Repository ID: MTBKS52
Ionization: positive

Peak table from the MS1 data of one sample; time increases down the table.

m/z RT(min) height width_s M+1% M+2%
615.282 10.33 1.3e1 5 - -
366.139 10.33 4.2e1 4 - -
368.136 10.33 3.6e1 4 - -
515.319 10.33 3.1e1 5 - -
366.646 10.33 1.9e1 4 - -
336.260 10.34 1.8e1 4 - -
112.957 10.34 1.0e1 4 - -
140.996 10.35 1.2e1 6 - -
139.988 10.37 2.9e1 15 - -
184.988 10.38 1.7e1 8 - -
169.974 10.41 1.3e1 6 - -
130.967 10.42 3.5e1 14 - -
143.961 10.42 2.8e1 6 - -
154.991 10.42 2.0e1 12 - -
111.517 10.42 2.0e1 10 - -
111.984 10.42 1.6e1 4 - -
130.968 10.43 3.1e1 8 - -
115.962 10.43 2.1e1 6 - -
184.980 10.47 2.3e1 9 - -
213.147 10.48 2.4e1 4 - -
181.121 10.48 1.8e1 4 - -
186.959 10.49 3.2e1 4 - -
182.975 10.49 1.8e1 4 - -
128.951 10.52 3.3e1 8 - -
159.964 10.54 1.3e1 4 - -
101.070 10.54 1.3e1 6 - -
130.964 10.55 3.0e1 2 - -
130.967 10.59 3.0e1 41 - -
571.234 10.59 1.8e1 4 - -
705.323 10.60 4.3e1 4 69 -
659.357 10.60 3.3e1 3 - -
186.955 10.60 3.1e1 4 - -
704.320 10.60 3.0e1 2 - -
358.161 10.60 1.2e1 5 - -
497.309 10.60 4.5e1 4 - -
368.137 10.60 3.0e1 4 - -
515.320 10.61 3.4e1 5 - -
368.142 10.61 2.5e1 6 - -
696.379 10.61 1.5e1 4 - -
157.999 10.62 1.2e1 3 - -
617.265 10.62 1.1e1 5 - -
335.256 10.63 4.7e1 6 - -
184.983 10.63 1.6e1 8 - -
468.299 10.65 2.3e1 2 - -
115.966 10.65 2.1e1 7 - -
145.945 10.65 1.4e1 4 - -
128.952 10.66 3.3e1 16 - -
186.958 10.66 2.8e1 4 - -
143.961 10.67 2.0e1 6 - -
139.987 10.71 4.1e1 18 - -
115.961 10.71 2.4e1 10 - -
111.987 10.71 2.0e1 8 - -
521.323 10.73 1.0e1 4 - -
143.959 10.75 2.2e1 8 - -
115.967 10.76 2.2e1 6 - -
112.517 10.76 1.5e1 9 - -
165.982 10.78 1.1e1 8 - -
117.961 10.80 1.2e1 7 - -
115.961 10.81 1.6e1 4 - -
141.961 10.82 4.4e1 13 - -
113.966 10.87 5.0e1 4 - -
117.959 10.89 1.1e1 7 - -
184.988 10.96 2.3e1 15 - -
156.987 10.96 1.2e1 2 - -
143.959 10.97 2.5e1 4 - -
531.403 10.97 1.3e1 9 - -
154.986 10.98 1.3e1 8 - -
140.996 10.98 2.0e1 7 - -
831.331 10.98 1.0e1 4 - -
797.400 10.99 1.4e1 5 - -
115.963 11.01 2.5e1 6 - -
577.269 11.01 2.2e1 5 - -
775.418 11.02 3.2e1 8 - -
171.989 11.02 1.0e1 4 - -
830.351 11.02 1.0e1 5 - -
141.957 11.03 3.3e1 9 - -
829.331 11.03 1.5e1 4 - -
432.876 11.04 1.0e1 3 - -
117.965 11.04 1.0e1 4 - -
776.422 11.05 1.5e1 11 - -
110.017 11.09 3.0e1 107 - -
337.268 11.09 1.1e1 6 - -
100.011 11.09 1.0e1 7 - -
111.518 11.09 2.5e1 17 - -
241.881 11.09 1.4e1 4 - -
141.962 11.10 4.7e1 4 - -
241.884 11.10 1.8e1 5 - -
143.963 11.11 1.9e1 7 - -
112.515 11.11 1.3e1 6 - -
143.960 11.12 2.1e1 15 - -
113.015 11.12 1.9e1 6 - -
469.235 11.14 2.3e1 4 - -
156.991 11.14 9.8e0 7 - -
139.988 11.15 3.8e1 34 - -
558.169 11.15 2.4e1 5 - -
154.991 11.15 2.0e1 10 - -
487.239 11.15 5.8e1 4 - -
115.967 11.15 2.5e1 7 - -
559.166 11.16 1.6e1 4 - -
182.988 11.17 1.2e1 3 - -
141.960 11.18 3.6e1 9 - -
291.190 11.21 1.8e1 3 - -
337.275 11.22 4.9e1 4 - -
111.517 11.22 2.6e1 4 - -
184.983 11.22 2.2e1 7 - -
241.885 11.22 1.4e1 6 - -
337.271 11.23 3.9e1 3 - -
243.887 11.23 1.1e1 5 - -
117.960 11.23 1.0e1 6 - -
128.952 11.24 3.0e1 6 - -
1014.774 11.25 1.8e1 5 - -
1018.800 11.26 1.5e1 4 - -
1352.712 11.26 1.5e1 5 127 -
1015.291 11.26 1.5e1 3 - -
1352.394 11.26 1.6e1 4 - -
240.103 11.26 1.6e1 3 - -
1358.399 11.26 1.4e1 4 - -
169.978 11.26 1.2e1 7 - -
1019.270 11.26 1.1e1 5 - -
145.956 11.26 1.1e1 10 - -
1018.543 11.26 1.0e1 6 80 -
452.234 11.27 4.9e1 3 - -
1015.040 11.27 1.8e1 5 - -
112.515 11.27 1.8e1 3 - -
1357.717 11.27 1.2e1 7 133 -
622.254 11.28 1.5e1 6 - -
115.963 11.30 2.0e1 12 - -
113.964 11.31 4.4e1 18 - -
561.258 11.31 2.0e1 5 - -
130.969 11.31 1.8e1 3 - -
182.971 11.31 2.3e1 5 - -
632.192 11.31 1.8e1 4 - -
158.005 11.31 1.1e1 11 - -
633.185 11.32 2.8e1 5 - -
637.196 11.33 1.7e1 3 - -
145.951 11.33 1.3e1 8 - -
111.982 11.34 1.5e1 17 - -
117.957 11.34 1.0e1 7 - -
568.236 11.36 1.5e1 4 - -
571.237 11.36 1.3e1 4 - -
538.308 11.37 3.4e1 3 - -
335.255 11.37 3.0e1 5 - -
261.225 11.37 2.7e1 5 - -
112.517 11.38 1.2e1 5 - -
128.952 11.39 3.0e1 18 - -
831.324 11.40 1.0e1 3 - -
482.320 11.41 2.4e1 3 - -
143.960 11.41 2.0e1 3 - -
829.336 11.41 1.2e1 6 - -
165.984 11.41 1.0e1 6 - -
775.415 11.42 2.4e1 7 - -
184.983 11.42 2.6e1 12 - -
111.519 11.42 2.3e1 21 - -
156.991 11.42 1.0e1 7 - -
130.966 11.44 2.5e1 10 - -
797.400 11.44 1.1e1 6 - -
139.987 11.45 3.6e1 11 - -
115.963 11.45 2.4e1 5 - -
500.276 11.48 2.5e1 4 - -
140.992 11.48 1.9e1 6 - -
229.042 11.48 1.1e1 4 - -
527.227 11.49 5.5e1 4 - -
488.238 11.49 3.5e1 4 - -
505.249 11.49 3.0e1 6 - -
334.245 11.49 1.8e1 6 - -
561.175 11.51 2.3e1 5 - -
489.249 11.51 2.1e1 5 - -
100.010 11.51 1.2e1 12 - -
113.012 11.52 1.4e1 11 - -
452.232 11.53 2.9e1 5 - -
619.249 11.53 1.6e1 4 - -
563.172 11.53 1.3e1 5 - -
287.123 11.53 1.0e1 4 - -
542.313 11.53 4.4e1 4 - -
140.997 11.53 1.7e1 4 - -
182.966 11.55 1.7e1 7 - -
112.513 11.55 1.3e1 4 - -
112.516 11.56 1.8e1 10 - -
130.964 11.56 1.7e1 3 - -
158.963 11.58 5.0e1 4 - -
184.986 11.58 2.7e1 14 - -
601.262 11.58 1.9e1 5 - -
101.065 11.58 1.0e1 4 - -
571.254 11.59 1.1e1 2 - -
154.960 11.59 1.1e1 3 - -
532.349 11.61 3.3e1 5 - -
309.201 11.61 1.4e1 2 - -
579.281 11.62 3.1e1 4 52 -
336.259 11.62 1.0e1 3 - -
141.959 11.66 3.8e1 9 - -
186.960 11.67 2.7e1 10 - -
130.964 11.67 1.8e1 7 - -
111.982 11.67 1.2e1 5 - -
113.962 11.68 3.9e1 10 - -
101.071 11.68 1.0e1 4 - -
111.519 11.69 2.7e1 12 - -
597.295 11.69 2.4e1 4 - -
597.307 11.70 3.2e1 4 48 -
113.014 11.71 1.9e1 23 - -
140.997 11.71 1.7e1 13 - -
